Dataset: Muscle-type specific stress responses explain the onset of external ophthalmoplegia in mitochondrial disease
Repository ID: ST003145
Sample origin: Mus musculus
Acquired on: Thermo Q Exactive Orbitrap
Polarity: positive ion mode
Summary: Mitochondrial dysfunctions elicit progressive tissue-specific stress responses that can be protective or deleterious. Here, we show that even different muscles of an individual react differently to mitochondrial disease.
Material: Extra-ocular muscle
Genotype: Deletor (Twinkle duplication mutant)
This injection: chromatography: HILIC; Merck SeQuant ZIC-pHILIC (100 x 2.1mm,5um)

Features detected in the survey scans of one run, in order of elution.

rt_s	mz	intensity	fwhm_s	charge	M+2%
665	115.050	4.8e5	14	-	-
666	343.164	9.6e5	42	-	-
666	120.066	6.4e5	56	-	-
666	56.050	3.6e5	7	-	-
667	315.143	1.4e6	7	-	-
668	131.916	1.6e6	12	-	-
668	57.045	1.0e6	12	-	-
668	69.045	8.3e5	59	-	-
668	72.081	6.4e5	19	-	-
668	407.205	4.5e5	12	-	-
668	84.064	2.9e5	14	-	-
669	158.045	1.9e6	9	-	-
669	132.239	8.6e5	9	-	-
669	58.065	4.1e5	20	-	-
670	72.055	1.6e6	9	-	-
670	116.107	1.1e6	37	-	-
670	195.123	6.0e5	50	-	-
670	664.115	5.2e5	16	-	-
671	194.118	5.6e5	47	-	-
671	262.050	3.6e5	13	-	-
671	90.091	3.1e5	13	-	-
673	245.113	5.8e5	15	-	-
674	358.183	3.6e5	8	-	-
675	139.018	1.0e6	42	-	-
675	198.087	9.2e5	12	-	-
675	228.111	8.2e5	13	-	-
675	329.005	4.5e5	395	-	-
675	110.071	3.3e5	8	-	-
675	86.096	2.5e5	12	-	-
676	181.108	1.2e6	12	-	-
676	72.056	8.2e5	7	-	-
676	209.103	4.4e5	10	-	-
676	128.018	2.6e5	9	-	-
677	166.086	2.4e5	95	-	-
677	105.068	2.3e5	8	-	-
678	292.103	1.0e6	13	-	-
678	76.039	6.1e5	5	-	-
678	315.158	3.7e5	10	-	-
678	217.107	3.7e5	37	-	-
678	399.128	3.4e5	7	-	-
678	388.076	2.2e5	7	-	-
678	259.059	2.1e5	9	-	-
680	88.039	1.8e6	12	-	-
680	82.053	1.2e6	22	-	-
680	69.034	7.5e5	10	-	-
680	97.040	5.7e5	22	-	-
680	482.198	2.2e5	10	-	-
680	157.061	1.7e5	9	-	-
680	252.108	1.6e5	9	-	-
681	310.113	1.8e6	13	-	-
681	406.202	1.1e6	52	-	-
681	116.034	9.9e5	12	-	-
681	148.097	6.4e5	161	-	-
681	320.074	4.1e5	9	-	-
681	202.989	3.6e5	13	-	-
681	100.112	3.0e5	27	-	-
681	82.065	1.9e5	13	-	-
681	101.060	1.4e5	10	-	-
682	275.053	6.7e5	12	-	-
682	276.084	5.4e5	9	-	-
682	128.071	5.4e5	12	-	-
682	62.230	3.2e5	10	-	-
682	491.119	2.7e5	10	-	-
683	88.112	1.5e6	7	-	-
683	140.011	1.2e6	13	-	-
683	124.087	2.9e5	21	-	-
683	245.061	2.8e5	10	-	-
683	250.999	2.3e5	12	-	-
683	137.081	2.0e5	23	-	-
683	262.069	1.9e5	8	-	-
683	298.035	1.9e5	13	-	-
684	345.034	1.5e6	9	-	-
684	60.045	9.3e5	14	-	-
684	61.040	6.7e5	31	-	-
684	378.071	4.5e5	9	-	-
684	327.008	4.5e5	415	-	-
684	136.062	4.1e5	17	-	-
684	222.112	4.0e5	33	-	-
684	214.047	3.7e5	13	-	-
684	187.012	3.1e5	12	-	-
684	178.071	1.8e5	9	-	-
684	335.064	1.6e5	12	-	-
684	360.061	1.3e5	14	-	-
685	190.047	2.0e6	12	-	-
685	102.128	1.6e6	8	-	-
685	293.098	1.2e6	8	1	-
685	225.131	5.2e5	371	-	-
685	138.066	3.4e5	30	-	-
685	150.076	3.4e5	10	-	-
685	195.003	3.0e5	13	-	-
685	171.096	2.2e5	44	-	-
685	109.069	1.9e5	13	-	-
685	234.097	1.2e5	5	-	-
687	214.091	1.2e6	64	-	-
687	231.098	1.0e6	10	1	-
687	350.015	5.7e5	12	-	-
687	176.961	2.9e5	15	-	-
687	457.168	2.7e5	12	-	-
687	349.017	2.4e5	13	-	-
687	218.079	2.3e5	10	-	-
